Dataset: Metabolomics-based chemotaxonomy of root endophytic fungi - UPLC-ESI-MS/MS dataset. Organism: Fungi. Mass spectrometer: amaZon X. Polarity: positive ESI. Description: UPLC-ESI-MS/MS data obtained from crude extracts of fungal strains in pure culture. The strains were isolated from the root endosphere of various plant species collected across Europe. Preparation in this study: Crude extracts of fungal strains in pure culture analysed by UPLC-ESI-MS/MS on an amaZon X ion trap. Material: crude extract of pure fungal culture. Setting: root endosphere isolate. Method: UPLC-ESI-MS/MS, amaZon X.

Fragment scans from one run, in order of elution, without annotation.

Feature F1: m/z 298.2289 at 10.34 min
dominant, above 50% of base peak	279.797,280.085
major, 20-50%	180.004,278.123
minor, 5-20%	242.128,279.240,281.081,289.209
trace, below 5%	109.080,119.980,153.028,181.004,192.084,266.095

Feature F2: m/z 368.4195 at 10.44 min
dominant, above 50% of base peak	350.161
major, 20-50%	200.023,351.134
minor, 5-20%	228.117,242.076,280.083,284.044
trace, below 5%	201.105,214.010,256.091,266.087

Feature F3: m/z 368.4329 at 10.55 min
dominant, above 50% of base peak	350.182
major, 20-50%	200.060,351.170
minor, 5-20%	228.074,242.095,280.073,284.076
trace, below 5%	201.077,214.070,229.111,254.090,256.081

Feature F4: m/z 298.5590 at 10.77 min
dominant, above 50% of base peak	180.016,280.062
major, 20-50%	121.072,252.022,279.162,279.792
minor, 5-20%	148.147,182.021
trace, below 5%	112.073,163.084,261.177,265.115,268.272,280.721

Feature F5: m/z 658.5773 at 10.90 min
dominant, above 50% of base peak	639.220,640.243,641.042,641.318
major, 20-50%	622.235,623.359,641.998,642.340
minor, 5-20%	469.178,621.407,637.210,638.497,639.695,648.677

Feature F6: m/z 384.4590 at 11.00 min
dominant, above 50% of base peak	366.129
major, 20-50%	216.022,367.131
minor, 5-20%	244.059,245.099,258.052,296.077,300.020,350.182,368.202
trace, below 5%	216.957,229.980,256.127,270.072

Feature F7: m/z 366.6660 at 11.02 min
dominant, above 50% of base peak	216.023,230.052,296.079,350.147
minor, 5-20%	214.052,216.988,231.973,244.025,282.103,284.023,284.972,286.123,297.080,298.015

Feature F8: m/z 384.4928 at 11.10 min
dominant, above 50% of base peak	366.150
major, 20-50%	216.036,367.162
minor, 5-20%	230.030,244.030,258.076,296.115,350.169,368.203
trace, below 5%	217.050,245.070,270.067,272.066,300.131

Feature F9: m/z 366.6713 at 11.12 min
dominant, above 50% of base peak	216.040,296.043
major, 20-50%	230.029,244.027,297.046,350.126
minor, 5-20%	200.011,204.032,217.025,231.076,232.084,242.082,282.050,284.073

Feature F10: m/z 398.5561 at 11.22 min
dominant, above 50% of base peak	380.173
major, 20-50%	230.045,258.086,381.168
minor, 5-20%	199.082,200.053,201.056,231.064,242.050,272.029,284.092,286.117,314.101
trace, below 5%	259.035

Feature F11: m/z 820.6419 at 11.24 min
dominant, above 50% of base peak	784.243,785.218,802.294,803.204
major, 20-50%	420.198
minor, 5-20%	401.087,421.177,422.146,782.343,800.335,801.319,802.734
trace, below 5%	517.182,662.173

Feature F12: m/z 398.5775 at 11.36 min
dominant, above 50% of base peak	380.182
major, 20-50%	230.023,381.206
minor, 5-20%	231.054,242.100,258.094,272.089,314.103
trace, below 5%	199.051,200.042,201.031,284.068,286.149,310.117

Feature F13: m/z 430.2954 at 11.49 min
dominant, above 50% of base peak	311.270,412.317
major, 20-50%	312.221,411.257,413.344
minor, 5-20%	325.263
trace, below 5%	175.053,329.093,355.198,381.410,385.163,394.475,410.205,414.354

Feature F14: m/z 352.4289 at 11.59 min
dominant, above 50% of base peak	200.015
minor, 5-20%	201.021,214.054,282.100
trace, below 5%	188.011,215.070,226.035,228.030,256.057,270.096

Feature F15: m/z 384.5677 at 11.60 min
dominant, above 50% of base peak	352.155
major, 20-50%	353.177,366.161
minor, 5-20%	216.039,367.157
trace, below 5%	354.217

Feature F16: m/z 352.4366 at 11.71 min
dominant, above 50% of base peak	200.040
major, 20-50%	214.010
minor, 5-20%	201.033,228.030,282.091
trace, below 5%	188.052,256.082

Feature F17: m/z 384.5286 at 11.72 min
dominant, above 50% of base peak	352.174
major, 20-50%	353.206
minor, 5-20%	216.023,366.101,367.111
trace, below 5%	244.086,258.106,354.152

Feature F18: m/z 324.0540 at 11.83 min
dominant, above 50% of base peak	100.087
major, 20-50%	111.062
minor, 5-20%	102.113,109.107,113.113,125.056,135.169,139.056,149.081,205.214,305.198
trace, below 5%	223.106,238.240,269.122

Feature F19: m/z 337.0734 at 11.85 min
dominant, above 50% of base peak	224.990,279.018
major, 20-50%	226.969,263.179,281.023
minor, 5-20%	163.179,174.966,188.916,198.969,222.966,235.004,245.185,279.991,331.047

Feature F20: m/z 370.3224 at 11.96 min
dominant, above 50% of base peak	352.190
major, 20-50%	190.050,353.167
minor, 5-20%	216.066,230.061,234.047,258.094,268.073,270.126,282.126,342.202
trace, below 5%	145.066,163.090,246.023

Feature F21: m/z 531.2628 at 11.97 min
dominant, above 50% of base peak	512.315
major, 20-50%	349.085,415.055,432.893,442.410,459.046,468.524,472.713,487.233,506.022,511.241,513.034,515.329,515.707

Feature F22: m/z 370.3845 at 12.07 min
dominant, above 50% of base peak	352.141
major, 20-50%	190.040,268.063,282.085,353.179
minor, 5-20%	145.047,173.019,216.049,234.014,246.086,270.048,351.073
trace, below 5%	272.109,283.052

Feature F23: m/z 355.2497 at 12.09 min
dominant, above 50% of base peak	319.196,337.237
major, 20-50%	238.201,263.144,322.156,324.400,331.866
minor, 5-20%	121.129,134.992,154.127,189.110,298.181,301.246,319.312

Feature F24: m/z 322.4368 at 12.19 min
dominant, above 50% of base peak	100.066
major, 20-50%	111.131,205.144
minor, 5-20%	101.096,121.126,123.120,125.145,135.072,136.158,138.923,149.070,223.119,278.209
trace, below 5%	106.980

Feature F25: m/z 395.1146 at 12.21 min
dominant, above 50% of base peak	311.171,377.262
major, 20-50%	251.169,269.180,293.174,307.234,378.243
minor, 5-20%	253.181,265.155,271.154,294.180,312.184,325.199,335.212

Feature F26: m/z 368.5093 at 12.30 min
dominant, above 50% of base peak	350.169
major, 20-50%	200.025,231.998,351.163
minor, 5-20%	188.064,214.037,228.076,266.055,268.095,280.082
trace, below 5%	242.108,255.923,281.079,352.105

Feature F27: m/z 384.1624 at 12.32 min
dominant, above 50% of base peak	366.160
major, 20-50%	216.017,367.147
minor, 5-20%	217.014,230.032,244.049,258.051,272.107,295.979
trace, below 5%	245.072,282.018,300.044,306.240,324.246

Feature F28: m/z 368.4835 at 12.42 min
dominant, above 50% of base peak	350.169
major, 20-50%	200.036,232.009,351.163
minor, 5-20%	188.049,214.044,216.000,228.089,242.031,256.063,266.063,280.064
trace, below 5%	233.060,268.158

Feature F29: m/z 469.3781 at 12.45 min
dominant, above 50% of base peak	413.152,451.190,452.304
major, 20-50%	188.163,329.144,357.034,369.382,385.191,423.310,424.199,425.218,434.412,450.213
minor, 5-20%	436.382

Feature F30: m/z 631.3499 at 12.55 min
dominant, above 50% of base peak	613.085
major, 20-50%	614.114
minor, 5-20%	269.106,528.961,543.162,546.994,551.207,585.142,594.133,595.121,612.174,615.123
trace, below 5%	503.055,557.089

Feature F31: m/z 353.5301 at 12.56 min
dominant, above 50% of base peak	199.950,238.022,334.081
major, 20-50%	132.959,200.105,216.084,224.959,291.022,334.984
minor, 5-20%	115.021,198.959,310.116,322.335,332.147

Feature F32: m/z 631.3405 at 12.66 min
dominant, above 50% of base peak	613.140
major, 20-50%	614.136
minor, 5-20%	547.044,585.141,595.128,596.062,611.419,612.151,615.105
trace, below 5%	503.019,548.044,551.177,571.166,586.139

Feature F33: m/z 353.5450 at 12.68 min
dominant, above 50% of base peak	199.972,334.244
major, 20-50%	214.032,270.075,335.240
minor, 5-20%	149.053,252.097,308.238,322.293,323.053,324.372,336.086,337.011,351.929

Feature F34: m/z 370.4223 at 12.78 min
dominant, above 50% of base peak	252.241,336.311,352.138
major, 20-50%	200.023,294.208,295.195,312.226,338.239,353.184
minor, 5-20%	154.073,276.292,278.227,313.257,337.320

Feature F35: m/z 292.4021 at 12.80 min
dominant, above 50% of base peak	105.145,109.138,121.127,124.049,138.047,149.133,152.045,262.116
major, 20-50%	102.897,111.112,111.990,179.803,205.086,251.013

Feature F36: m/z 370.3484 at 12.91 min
dominant, above 50% of base peak	352.211,368.417
major, 20-50%	200.074,284.190,350.170,351.117,354.976
minor, 5-20%	201.066,214.003,227.995,252.129,270.155,312.253,336.280

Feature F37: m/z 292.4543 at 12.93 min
dominant, above 50% of base peak	110.987,123.054,135.147,166.178,180.112,263.053
major, 20-50%	133.173,171.022,188.240,250.022,257.147,274.081

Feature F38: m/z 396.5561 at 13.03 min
dominant, above 50% of base peak	320.228,336.334,338.311,362.327
major, 20-50%	111.069,278.303,321.333,360.252,364.320,378.305
minor, 5-20%	128.055,262.189,302.229,339.228

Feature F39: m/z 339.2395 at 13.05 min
dominant, above 50% of base peak	321.264
major, 20-50%	303.303
minor, 5-20%	181.159,195.185,199.099,213.158,227.223,241.191,251.196,255.175,269.208,304.271,322.261
trace, below 5%	223.139

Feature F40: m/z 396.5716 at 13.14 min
dominant, above 50% of base peak	320.278,321.262,336.332,362.314,364.287,377.173,378.241
major, 20-50%	207.983,278.240,311.233,360.321,372.372,372.798,378.409

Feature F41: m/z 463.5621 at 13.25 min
dominant, above 50% of base peak	355.207,445.256
major, 20-50%	356.236,428.239,446.375,447.242
minor, 5-20%	321.140,337.172,378.366,405.242,417.001,419.039,426.289,444.267

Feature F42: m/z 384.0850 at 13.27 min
dominant, above 50% of base peak	216.004,366.164
major, 20-50%	367.143
minor, 5-20%	217.009,230.058,244.028,258.053,272.053,296.085,300.026
trace, below 5%	245.097,280.279,283.090,308.218

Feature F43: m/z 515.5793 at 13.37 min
dominant, above 50% of base peak	395.277
major, 20-50%	435.249
minor, 5-20%	396.313,411.254,496.387
trace, below 5%	347.153,391.147,397.408,436.405

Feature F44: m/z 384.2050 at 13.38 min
dominant, above 50% of base peak	366.152
major, 20-50%	216.018,367.145
minor, 5-20%	216.995,230.033,244.046,258.051,300.054,341.158,342.077
trace, below 5%	259.058,272.138,282.058,296.028

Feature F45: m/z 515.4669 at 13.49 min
dominant, above 50% of base peak	422.467
major, 20-50%	256.218,312.283,395.335,423.432,479.253,496.317,497.194,498.316,499.244,506.261
minor, 5-20%	323.176,404.980,453.264

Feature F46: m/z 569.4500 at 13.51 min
dominant, above 50% of base peak	457.110,491.180,513.126,551.403
major, 20-50%	287.118,371.211,388.222,413.170,469.251,525.327,550.259,552.212
minor, 5-20%	514.121,553.405

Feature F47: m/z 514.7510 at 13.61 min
dominant, above 50% of base peak	422.489
major, 20-50%	423.457
minor, 5-20%	240.251
trace, below 5%	241.270,424.507

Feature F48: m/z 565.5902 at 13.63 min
dominant, above 50% of base peak	341.315,387.243
major, 20-50%	387.696
minor, 5-20%	342.315,388.193,415.195,433.192,489.182,507.189
trace, below 5%	254.120,317.225,359.263,385.788,386.282

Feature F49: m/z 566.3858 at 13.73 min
dominant, above 50% of base peak	341.293,387.217,387.701
major, 20-50%	342.213,388.173,551.339
minor, 5-20%	385.725,388.658,415.100,507.216,509.141,510.811,521.167,547.379

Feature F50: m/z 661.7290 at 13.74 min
dominant, above 50% of base peak	495.201,551.148,607.260
major, 20-50%	341.240,382.200,489.317,569.148,605.117,642.435,644.447
minor, 5-20%	381.184,485.392,614.985,625.248

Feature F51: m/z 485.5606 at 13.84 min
dominant, above 50% of base peak	188.068,196.979,216.115,244.084,255.091,256.053,339.261,427.397,444.077,467.278,468.304
major, 20-50%	233.210,243.147,279.022

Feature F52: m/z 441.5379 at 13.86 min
dominant, above 50% of base peak	233.195,423.280,424.202
major, 20-50%	177.123,191.151,215.167,227.184,287.212,409.206,421.274,422.379,424.386
minor, 5-20%	199.122,201.099

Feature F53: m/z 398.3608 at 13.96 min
dominant, above 50% of base peak	280.255,322.298,364.356
major, 20-50%	154.107,252.173,266.237,281.309,340.274,348.297,362.348,365.380,366.328
minor, 5-20%	264.206,380.342

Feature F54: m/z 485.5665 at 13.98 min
dominant, above 50% of base peak	440.372,441.449,444.957
major, 20-50%	219.061,295.192,348.977,359.003,413.267,432.272,444.286,466.276,467.180,468.136,469.383

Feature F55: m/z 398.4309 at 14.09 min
dominant, above 50% of base peak	280.265,322.344,364.392
major, 20-50%	266.262,281.251,304.370,340.307,348.344,362.354,366.315,381.228
minor, 5-20%	199.993,252.256,365.325

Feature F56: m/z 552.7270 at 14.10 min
dominant, above 50% of base peak	296.234
minor, 5-20%	282.225,297.290,300.258,477.320,478.309,534.298
trace, below 5%	265.265,283.291,298.211,301.225,515.187,534.511,535.214

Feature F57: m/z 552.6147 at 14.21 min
dominant, above 50% of base peak	296.298,477.313
major, 20-50%	298.250,478.275,534.349,535.093,535.412
minor, 5-20%	297.219,300.156,479.366,513.217,515.325,533.280,536.317

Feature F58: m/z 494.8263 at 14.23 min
dominant, above 50% of base peak	476.293
major, 20-50%	255.161,270.290,271.321,477.393
minor, 5-20%	283.086,420.318,435.247,449.260,450.371,460.320,476.408,478.494,479.229

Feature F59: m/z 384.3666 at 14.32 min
dominant, above 50% of base peak	366.137
major, 20-50%	216.005,367.169
minor, 5-20%	217.034,230.042,244.038,258.086,272.099,296.100,300.073
trace, below 5%	245.082,270.079,365.275

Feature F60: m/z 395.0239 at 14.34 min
dominant, above 50% of base peak	270.102
major, 20-50%	269.060,271.106
minor, 5-20%	195.111,199.119,200.051,201.163,225.167,251.111,255.065,265.147,323.247,349.279,377.246
